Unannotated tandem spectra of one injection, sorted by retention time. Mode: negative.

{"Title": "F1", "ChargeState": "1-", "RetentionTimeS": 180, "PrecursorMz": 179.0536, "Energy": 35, "mz_values": [78.9572, 87.0065, 115.1283, 148.9987, 161.0426], "intensity_values": [31, 15, 16, 100, 24]}

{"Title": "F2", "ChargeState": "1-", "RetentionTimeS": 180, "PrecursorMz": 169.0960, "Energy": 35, "mz_values": [67.0826, 71.0118, 96.9580, 125.0947, 140.0702, 142.1211, 150.9868, 169.0960], "intensity_values": [2, 7, 6, 7, 4, 4, 12, 100]}

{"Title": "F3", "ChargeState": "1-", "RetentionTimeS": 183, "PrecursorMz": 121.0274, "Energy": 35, "mz_values": [93.0326, 108.0199, 121.0273], "intensity_values": [6, 2, 100]}

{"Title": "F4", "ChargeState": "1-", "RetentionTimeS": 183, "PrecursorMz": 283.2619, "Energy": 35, "mz_values": [166.0509, 283.2619], "intensity_values": [1, 100]}

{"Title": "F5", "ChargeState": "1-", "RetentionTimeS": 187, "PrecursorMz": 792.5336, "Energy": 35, "mz_values": [78.9571, 122.9831, 124.9987, 152.9939, 163.0143, 179.0092, 181.0255, 227.1996, 253.2151, 255.2307, 281.2465], "intensity_values": [23, 2, 49, 10, 8, 7, 3, 13, 86, 100, 10]}

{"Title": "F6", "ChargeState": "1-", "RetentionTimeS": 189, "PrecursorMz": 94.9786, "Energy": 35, "mz_values": [76.9681, 94.9786], "intensity_values": [100, 88]}

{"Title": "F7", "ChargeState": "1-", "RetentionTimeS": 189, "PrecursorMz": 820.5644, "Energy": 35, "mz_values": [78.9571, 122.9829, 124.9988, 152.9937, 163.0141, 179.0092, 181.0248, 181.1213, 195.1367, 253.2150, 255.2307, 281.2463, 283.2598], "intensity_values": [21, 2, 49, 9, 6, 7, 2, 2, 2, 5, 92, 100, 2]}

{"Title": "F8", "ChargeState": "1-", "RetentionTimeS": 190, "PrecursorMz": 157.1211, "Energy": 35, "mz_values": [71.0115, 84.0435, 86.0591, 90.9692, 97.1156, 112.0384, 113.0583, 114.0538, 128.0149, 130.0494, 157.1212], "intensity_values": [1, 2, 4, 7, 1, 7, 8, 4, 2, 2, 100]}

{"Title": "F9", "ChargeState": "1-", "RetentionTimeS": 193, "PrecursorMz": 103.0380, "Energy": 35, "mz_values": [57.0329, 59.0120, 59.0234, 59.0485, 60.0073, 81.0920, 85.0274, 101.0217, 103.0380], "intensity_values": [48, 6, 2, 2, 7, 1, 2, 1, 100]}

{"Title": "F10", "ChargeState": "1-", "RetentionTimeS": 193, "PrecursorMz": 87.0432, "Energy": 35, "mz_values": [51.9919, 55.0203, 87.0432], "intensity_values": [3, 3, 100]}

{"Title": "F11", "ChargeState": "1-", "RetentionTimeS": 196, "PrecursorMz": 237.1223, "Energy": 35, "mz_values": [53.9607, 79.9553, 124.0052, 166.0521, 193.1327, 204.8885, 237.1223], "intensity_values": [1, 2, 5, 39, 17, 1, 100]}

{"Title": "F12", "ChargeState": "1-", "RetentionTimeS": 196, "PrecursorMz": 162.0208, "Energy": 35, "mz_values": [53.9161, 80.9633, 81.0980, 84.0436, 88.0387, 92.1264, 96.9643, 118.0763, 136.0051], "intensity_values": [5, 10, 5, 79, 13, 5, 11, 6, 100]}

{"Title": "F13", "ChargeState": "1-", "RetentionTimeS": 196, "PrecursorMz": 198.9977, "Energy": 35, "mz_values": [58.9921, 68.9939, 128.9948, 141.0286, 146.9854, 181.1328], "intensity_values": [18, 24, 100, 2, 12, 12]}

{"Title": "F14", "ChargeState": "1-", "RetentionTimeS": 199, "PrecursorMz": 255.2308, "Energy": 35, "mz_values": [78.9567, 88.0383, 91.0487, 123.0538, 134.0450, 153.9891, 218.1012, 255.2307], "intensity_values": [1, 2, 1, 1, 1, 2, 1, 100]}

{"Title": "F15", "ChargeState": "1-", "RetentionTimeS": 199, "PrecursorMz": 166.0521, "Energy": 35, "mz_values": [68.9939, 79.9554, 80.9632, 166.0520], "intensity_values": [4, 36, 3, 100]}

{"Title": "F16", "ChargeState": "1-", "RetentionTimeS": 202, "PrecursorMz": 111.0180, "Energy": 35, "mz_values": [68.0125, 83.0119, 111.0180], "intensity_values": [1, 3, 100]}

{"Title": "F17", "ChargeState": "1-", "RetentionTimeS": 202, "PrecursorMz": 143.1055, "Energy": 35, "mz_values": [72.0071, 73.0098, 78.9981, 98.0230, 99.0431, 100.0021, 100.0207, 100.0750, 102.0541, 143.1055], "intensity_values": [8, 8, 4, 3, 7, 16, 30, 7, 7, 100]}

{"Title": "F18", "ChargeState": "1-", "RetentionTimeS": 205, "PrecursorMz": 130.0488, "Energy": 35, "mz_values": [88.0385, 130.0488], "intensity_values": [100, 9]}

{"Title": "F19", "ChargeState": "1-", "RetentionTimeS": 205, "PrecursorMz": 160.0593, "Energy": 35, "mz_values": [59.0121, 60.9913, 70.0279, 71.0120, 72.0436, 72.9678, 74.0226, 88.0384, 89.0223, 98.0220, 98.0591, 116.0156, 116.0332, 116.0697, 117.0736, 123.9075, 143.0328, 160.0592], "intensity_values": [4, 34, 16, 10, 14, 9, 3, 88, 10, 4, 8, 7, 7, 37, 3, 4, 4, 100]}

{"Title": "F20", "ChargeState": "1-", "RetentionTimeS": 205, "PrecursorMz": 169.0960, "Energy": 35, "mz_values": [51.9635, 59.0530, 71.0121, 81.9513, 83.9553, 86.0028, 123.0553, 125.0954, 142.1220, 150.9877, 153.0907, 169.0960], "intensity_values": [3, 3, 6, 4, 4, 4, 4, 14, 8, 6, 4, 100]}

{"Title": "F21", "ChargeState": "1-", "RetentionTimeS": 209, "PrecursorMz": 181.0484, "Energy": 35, "mz_values": [62.9623, 82.0297, 90.8695, 93.1054, 102.9230, 108.0435, 151.0143], "intensity_values": [68, 12, 11, 10, 10, 28, 100]}

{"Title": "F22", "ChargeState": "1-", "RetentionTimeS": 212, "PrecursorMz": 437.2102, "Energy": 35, "mz_values": [71.0120, 88.0385, 146.0801, 218.1013], "intensity_values": [6, 100, 35, 73]}

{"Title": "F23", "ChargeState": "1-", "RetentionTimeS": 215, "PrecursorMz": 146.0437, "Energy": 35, "mz_values": [58.0280, 59.0121, 70.9475, 74.0229, 84.0437, 85.0275, 87.0071, 90.0871, 102.0541, 146.0432], "intensity_values": [22, 36, 17, 37, 22, 15, 30, 19, 94, 100]}

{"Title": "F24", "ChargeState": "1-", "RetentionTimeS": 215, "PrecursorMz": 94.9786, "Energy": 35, "mz_values": [76.9681, 94.9786], "intensity_values": [100, 76]}

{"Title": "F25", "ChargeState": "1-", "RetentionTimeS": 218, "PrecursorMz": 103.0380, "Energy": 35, "mz_values": [57.0329, 59.0121, 59.0484, 60.0074, 103.0380], "intensity_values": [32, 100, 2, 12, 72]}

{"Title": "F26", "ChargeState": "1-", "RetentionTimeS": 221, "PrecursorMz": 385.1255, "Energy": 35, "mz_values": [79.9554, 166.0157], "intensity_values": [5, 100]}

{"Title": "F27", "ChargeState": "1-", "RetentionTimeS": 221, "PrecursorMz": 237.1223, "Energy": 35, "mz_values": [59.0120, 79.9557, 126.0897, 137.0694, 150.1256, 166.0522, 193.1326, 237.1223], "intensity_values": [1, 2, 2, 2, 2, 40, 12, 100]}

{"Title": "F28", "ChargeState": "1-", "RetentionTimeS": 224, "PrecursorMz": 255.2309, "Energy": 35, "mz_values": [78.9572, 81.9632, 88.0385, 96.0252, 106.9312, 108.0306, 123.0545, 153.9892, 166.0520, 255.2307], "intensity_values": [1, 1, 1, 1, 1, 2, 2, 2, 1, 100]}

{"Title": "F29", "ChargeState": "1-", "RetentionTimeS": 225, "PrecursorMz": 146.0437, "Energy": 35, "mz_values": [59.0121, 70.0279, 85.0273, 87.0068, 95.9584], "intensity_values": [100, 80, 52, 46, 24]}

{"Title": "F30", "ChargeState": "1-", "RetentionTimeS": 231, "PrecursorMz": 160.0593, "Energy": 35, "mz_values": [59.0121, 60.9914, 70.0280, 72.0436, 74.0229, 88.0384, 89.0226, 98.0227, 98.0590, 116.0333, 160.0593], "intensity_values": [3, 3, 19, 5, 100, 5, 4, 32, 5, 33, 11]}

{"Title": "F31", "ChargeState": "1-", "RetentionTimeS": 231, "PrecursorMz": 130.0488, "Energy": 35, "mz_values": [58.0281, 87.0436, 88.0385, 89.0422, 130.0488], "intensity_values": [12, 3, 100, 3, 12]}

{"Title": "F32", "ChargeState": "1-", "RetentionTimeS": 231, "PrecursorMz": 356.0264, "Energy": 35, "mz_values": [79.9554, 106.9787, 166.0157], "intensity_values": [4, 2, 100]}

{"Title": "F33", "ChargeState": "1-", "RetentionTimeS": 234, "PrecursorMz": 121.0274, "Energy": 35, "mz_values": [60.9908, 79.9555, 91.0509, 93.0325, 94.0276, 121.0274], "intensity_values": [3, 4, 3, 8, 3, 100]}

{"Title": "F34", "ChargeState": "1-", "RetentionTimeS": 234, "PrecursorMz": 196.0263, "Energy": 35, "mz_values": [73.9788, 79.9554, 80.9634, 80.9724, 106.9788, 124.0052, 152.0003, 196.0263], "intensity_values": [1, 7, 4, 2, 10, 43, 30, 100]}

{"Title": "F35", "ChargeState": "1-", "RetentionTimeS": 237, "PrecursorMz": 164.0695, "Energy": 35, "mz_values": [72.0072, 103.0532, 147.0430, 148.0459, 164.0694], "intensity_values": [30, 3, 100, 4, 49]}

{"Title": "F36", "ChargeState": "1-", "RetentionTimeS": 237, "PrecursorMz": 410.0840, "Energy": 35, "mz_values": [79.9552, 166.0157], "intensity_values": [4, 100]}

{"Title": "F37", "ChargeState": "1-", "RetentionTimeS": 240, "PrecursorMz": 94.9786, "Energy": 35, "mz_values": [76.9681, 94.9785], "intensity_values": [100, 72]}

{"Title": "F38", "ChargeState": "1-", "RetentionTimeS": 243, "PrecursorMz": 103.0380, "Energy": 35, "mz_values": [57.0328, 59.0121, 60.0074, 73.0276, 103.0380], "intensity_values": [6, 55, 4, 100, 35]}

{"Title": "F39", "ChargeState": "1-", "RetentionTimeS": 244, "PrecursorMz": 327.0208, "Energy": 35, "mz_values": [82.9522, 110.0227], "intensity_values": [100, 4]}

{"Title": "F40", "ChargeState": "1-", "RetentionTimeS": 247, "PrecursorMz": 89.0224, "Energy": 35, "mz_values": [71.0120, 87.0068, 89.0225], "intensity_values": [2, 2, 100]}

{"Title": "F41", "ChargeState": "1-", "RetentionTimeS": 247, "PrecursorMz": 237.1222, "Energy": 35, "mz_values": [166.0522, 193.1324, 211.8978, 223.0780, 237.1224], "intensity_values": [45, 12, 1, 1, 100]}

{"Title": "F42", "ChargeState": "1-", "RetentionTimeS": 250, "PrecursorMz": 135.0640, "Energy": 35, "mz_values": [55.0172, 65.0126, 69.0328, 71.0120, 75.0067, 85.0276, 87.0432, 87.0662, 88.0466, 90.9693, 92.0235, 109.9400, 135.0641], "intensity_values": [5, 3, 9, 11, 3, 18, 100, 2, 2, 3, 54, 25, 12]}

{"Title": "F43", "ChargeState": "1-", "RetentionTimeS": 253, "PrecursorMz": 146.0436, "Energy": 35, "mz_values": [59.0119, 62.0868, 67.0881, 70.0281, 70.0534, 71.0119, 85.0276, 87.0068, 120.0645], "intensity_values": [37, 30, 33, 53, 30, 40, 95, 100, 48]}

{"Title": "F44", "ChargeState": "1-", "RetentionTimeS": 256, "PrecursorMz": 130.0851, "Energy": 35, "mz_values": [88.0386, 130.0852], "intensity_values": [2, 100]}

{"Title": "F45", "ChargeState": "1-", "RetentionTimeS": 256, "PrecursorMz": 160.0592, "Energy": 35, "mz_values": [59.0121, 60.9914, 70.0280, 71.0121, 72.0436, 74.0229, 88.0384, 89.0225, 98.0227, 98.0593, 116.0333, 118.0493, 160.0596], "intensity_values": [4, 14, 18, 2, 4, 100, 2, 3, 30, 5, 31, 2, 11]}

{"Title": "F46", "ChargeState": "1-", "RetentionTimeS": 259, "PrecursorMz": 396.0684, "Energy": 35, "mz_values": [79.9553, 106.9787, 152.0001], "intensity_values": [4, 3, 100]}

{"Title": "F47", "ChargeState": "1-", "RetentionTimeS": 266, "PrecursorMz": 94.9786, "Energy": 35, "mz_values": [76.9681, 94.9786], "intensity_values": [100, 70]}

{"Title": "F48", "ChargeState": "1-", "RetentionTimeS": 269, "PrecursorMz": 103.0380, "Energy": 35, "mz_values": [57.0329, 59.0122, 59.0234, 60.0073, 73.0276, 103.0380], "intensity_values": [10, 19, 47, 6, 100, 25]}

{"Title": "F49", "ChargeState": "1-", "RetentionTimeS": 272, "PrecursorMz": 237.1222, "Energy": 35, "mz_values": [61.9865, 79.9553, 106.9790, 152.0001, 153.0217, 166.0521, 166.0741, 193.1325, 237.1224], "intensity_values": [9, 2, 2, 29, 1, 35, 1, 16, 100]}

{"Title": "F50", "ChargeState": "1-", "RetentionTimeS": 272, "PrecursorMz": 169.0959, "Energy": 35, "mz_values": [71.0118, 79.9557, 81.9516, 94.9789, 125.0947, 130.0853, 140.0700, 169.0960], "intensity_values": [6, 3, 3, 14, 8, 23, 3, 100]}

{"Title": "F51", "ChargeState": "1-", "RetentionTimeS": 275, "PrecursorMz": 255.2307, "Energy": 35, "mz_values": [61.9867, 66.0081, 110.0786, 243.2460, 248.8854, 255.2307], "intensity_values": [5, 1, 1, 1, 1, 100]}

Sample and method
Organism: Mus musculus
Acquired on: Thermo Q Exactive Orbitrap
Time: embryonic day 15
Genotype: wild type dam
Health: normal pregnancy (euglycemic)
Treatment: 13C-glucose infusion of dam for 3 hours
Material: fetal brain
This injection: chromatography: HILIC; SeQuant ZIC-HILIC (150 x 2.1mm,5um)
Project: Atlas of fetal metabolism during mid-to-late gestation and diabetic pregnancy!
